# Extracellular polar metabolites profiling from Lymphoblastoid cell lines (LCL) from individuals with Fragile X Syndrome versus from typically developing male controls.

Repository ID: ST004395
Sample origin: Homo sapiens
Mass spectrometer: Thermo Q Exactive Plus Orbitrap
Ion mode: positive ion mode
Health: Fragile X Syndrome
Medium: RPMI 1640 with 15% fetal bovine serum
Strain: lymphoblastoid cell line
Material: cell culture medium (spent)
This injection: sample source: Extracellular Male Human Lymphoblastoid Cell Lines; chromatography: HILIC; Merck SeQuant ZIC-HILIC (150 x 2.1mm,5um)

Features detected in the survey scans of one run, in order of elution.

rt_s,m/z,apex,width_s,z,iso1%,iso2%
525,140.986,2.6e5,23,-,-,-
525,353.028,2.5e5,11,-,-,-
525,245.006,2.2e5,14,-,-,-
525,339.064,2.1e5,16,-,-,-
525,375.010,1.9e5,14,-,-,-
525,216.063,1.6e5,11,-,-,-
525,203.114,1.5e5,11,-,-,-
525,156.083,1.2e5,29,-,-,-
525,383.040,1.1e5,16,-,-,-
525,708.510,1.1e5,53,-,-,-
525,361.046,9.6e4,17,-,-,-
525,333.060,9.3e4,13,-,-,-
525,299.036,9.1e4,11,-,-,-
525,156.082,8.4e4,29,-,-,-
525,137.107,8.2e4,105,-,-,-
525,143.118,6.7e4,19,-,-,-
525,129.139,6.5e4,49,-,-,-
526,85.029,3.5e5,13,-,-,-
526,122.081,3.2e5,61,-,-,-
526,131.034,3.2e5,13,-,-,-
526,76.040,2.8e5,14,-,-,-
526,157.074,2.7e5,20,-,-,-
526,132.054,2.5e5,13,-,-,-
526,130.046,2.0e5,6,-,-,-
526,374.012,1.5e5,13,-,-,-
526,226.038,1.3e5,13,-,-,-
526,352.030,1.3e5,13,-,-,-
526,247.002,1.1e5,14,-,-,-
526,118.123,1.1e5,94,-,-,-
526,146.118,8.8e4,27,-,-,-
526,531.350,7.9e4,82,-,-,-
526,272.258,6.6e4,32,-,-,-
526,142.142,6.0e4,77,-,-,-
526,172.060,5.4e4,9,-,-,-
526,211.056,5.4e4,9,-,-,-
526,178.086,5.2e4,35,-,-,-
527,204.134,2.7e5,13,-,-,-
527,101.035,1.3e5,14,-,-,-
527,238.045,1.3e5,11,-,-,-
527,85.042,1.1e5,10,-,-,-
527,119.058,8.4e4,11,-,-,-
527,214.099,8.3e4,17,-,-,-
527,115.095,8.2e4,111,-,-,-
527,156.066,6.5e4,17,-,-,-
527,246.004,5.9e4,14,-,-,-
527,171.145,5.3e4,11,-,-,-
527,180.138,5.2e4,39,-,-,-
527,158.093,5.1e4,17,-,-,-
529,329.148,3.0e5,14,-,-,-
529,139.011,1.8e5,13,-,-,-
529,235.129,1.2e5,10,-,-,-
529,200.103,5.9e4,13,-,-,-
529,137.071,5.8e4,74,-,-,-
529,110.097,5.3e4,25,-,-,-
529,126.091,5.3e4,67,-,-,-
530,114.055,2.4e5,17,-,-,-
530,221.025,1.8e5,14,-,-,-
530,83.022,1.8e5,14,-,-,-
530,215.018,1.2e5,11,-,-,-
530,262.050,1.0e5,10,-,-,-
530,206.055,8.1e4,13,-,-,-
530,285.119,8.1e4,13,-,-,-
530,177.100,7.3e4,13,-,-,-
530,71.069,7.0e4,16,-,-,-
530,259.140,6.9e4,10,-,-,-
530,120.081,6.4e4,40,-,-,-
530,142.050,5.6e4,10,-,-,-
532,144.066,3.1e5,14,-,-,-
532,337.017,2.6e5,9,-,-,-
532,358.999,2.3e5,9,-,-,-
532,164.092,1.6e5,17,-,-,-
532,141.066,1.4e5,16,-,-,-
532,291.118,1.1e5,13,-,-,-
532,399.144,1.1e5,9,-,-,-
532,339.013,1.0e5,7,-,-,-
532,360.995,9.1e4,7,-,-,-
532,134.056,9.0e4,12,-,-,-
532,347.043,8.3e4,10,-,-,-
532,160.097,7.5e4,10,-,-,-
532,181.014,6.6e4,22,-,-,-
533,177.062,2.6e5,14,-,-,-
533,188.997,1.4e5,14,-,-,-
533,152.071,1.4e5,20,-,-,-
533,272.017,1.2e5,12,-,-,-
533,215.114,1.2e5,11,-,-,-
533,133.097,1.2e5,17,-,-,-
533,182.022,7.8e4,12,-,-,-
533,195.113,7.6e4,40,-,-,-
533,274.013,5.5e4,10,-,-,-
533,154.097,5.4e4,55,-,-,-
533,83.050,5.2e4,32,-,-,-
533,126.103,4.5e4,46,-,-,-
533,302.134,4.1e4,10,-,-,-
535,230.991,2.9e5,14,-,-,-
535,227.010,1.3e5,10,-,-,-
535,141.983,1.2e5,22,-,-,-
535,199.082,5.8e4,10,-,-,-
536,187.001,3.0e5,14,-,-,-
536,220.067,1.9e5,12,-,-,-
536,323.002,1.9e5,10,-,-,-
536,230.023,1.1e5,13,-,-,-
536,231.989,6.0e4,9,-,-,-
536,140.996,3.7e4,7,-,-,-
537,228.028,2.9e5,13,-,-,-
537,344.983,2.2e5,9,-,-,-
537,333.028,1.4e5,9,-,-,-
537,232.986,1.2e5,14,-,-,-
537,346.979,1.2e5,9,-,-,-
537,324.997,1.0e5,9,-,-,-
537,355.010,1.0e5,7,-,-,-
537,323.999,5.9e4,6,-,-,-
537,193.983,5.5e4,9,-,-,-
537,113.111,4.4e4,13,-,-,-
537,148.133,4.2e4,9,-,-,-
537,81.058,4.0e4,26,-,-,-
537,136.112,3.7e4,20,-,-,-
537,197.128,3.1e4,22,-,-,-
539,252.973,1.1e5,12,-,-,-
539,366.965,8.8e4,7,-,-,-
540,199.990,1.5e5,10,-,-,-
540,241.129,1.1e5,16,-,-,-
540,270.148,5.1e4,9,-,-,-
540,191.040,4.9e4,20,-,-,-
540,186.008,4.4e4,54,-,-,-
540,177.025,3.7e4,15,-,-,-
542,144.982,2.2e5,141,-,-,-
542,185.165,7.8e4,103,-,-,-
542,74.095,7.7e4,12,-,-,-
542,151.087,6.9e4,110,-,-,-
542,124.041,6.1e4,52,-,-,-
542,122.097,5.5e4,48,-,-,-
542,133.134,5.5e4,41,-,-,-
542,200.041,5.1e4,20,-,-,-
542,127.098,4.9e4,26,-,-,-
542,170.081,4.8e4,58,-,-,-
542,251.054,4.6e4,23,-,-,-
542,140.068,3.8e4,15,-,-,-
542,251.939,3.5e4,7,-,-,-
542,186.076,2.8e4,15,-,-,-
542,117.139,2.6e4,13,-,-,-
543,912.797,9.3e4,13,-,-,-
543,211.029,3.5e4,25,-,-,-
543,167.118,2.5e4,12,-,-,-
545,157.994,4.2e4,25,-,-,-
545,285.200,3.6e4,23,-,-,-
545,108.081,3.3e4,13,-,-,-
546,262.038,1.7e5,16,-,-,-
546,306.002,7.2e4,13,-,-,-
546,855.683,6.9e4,9,-,-,-
546,221.003,5.7e4,9,-,-,-
546,116.962,4.9e4,35,-,-,-
546,192.032,4.7e4,10,-,-,-
546,220.133,3.8e4,13,-,-,-
546,112.040,3.1e4,10,-,-,-
548,184.980,1.5e5,13,-,-,-
548,289.976,5.6e4,20,-,-,-
548,160.984,4.8e4,19,-,-,-
548,176.055,4.6e4,7,-,-,-
548,161.096,4.5e4,13,-,-,-
548,320.034,4.4e4,15,-,-,-
548,257.006,4.2e4,9,-,-,-
548,684.201,3.8e4,9,-,-,-
548,142.948,3.6e4,17,-,-,-
548,86.084,3.6e4,17,-,-,-
548,311.958,3.3e4,9,-,-,-
548,284.020,2.6e4,7,-,-,-
549,298.101,2.1e5,12,-,-,-
549,255.046,1.9e5,13,-,-,-
549,162.998,1.7e5,10,-,-,-
549,134.027,8.5e4,13,-,-,-
549,132.003,7.5e4,10,-,-,-
549,299.010,6.7e4,12,-,-,-
549,320.083,6.0e4,12,-,-,-
549,224.972,4.8e4,10,-,-,-
549,140.071,4.3e4,10,-,-,-
549,220.019,4.0e4,10,-,-,-
551,277.028,1.3e5,12,-,-,-
551,298.052,6.9e4,19,-,-,-
551,222.022,3.9e4,6,-,-,-
552,127.123,6.7e4,67,-,-,-
552,198.017,4.6e4,23,-,-,-
552,113.104,4.0e4,22,-,-,-
552,142.098,3.5e4,12,-,-,-
552,89.073,3.3e4,17,-,-,-
552,126.074,3.2e4,15,-,-,-
553,144.927,7.0e4,22,-,-,-
553,176.066,6.6e4,13,-,-,-
553,88.113,5.6e4,62,-,-,-
553,260.053,4.4e4,10,-,-,-
553,109.101,3.8e4,9,-,-,-
555,277.150,7.0e4,15,-,-,-
555,576.192,6.4e4,16,-,-,-
555,166.097,5.7e4,62,-,-,-
555,101.116,4.2e4,25,-,-,-
555,270.148,4.2e4,17,-,-,-
555,87.100,3.6e4,15,-,-,-
556,168.069,3.2e5,10,-,-,-
556,190.993,2.8e5,13,-,-,-
556,212.974,7.9e4,10,-,-,-
556,153.066,6.2e4,45,-,-,-
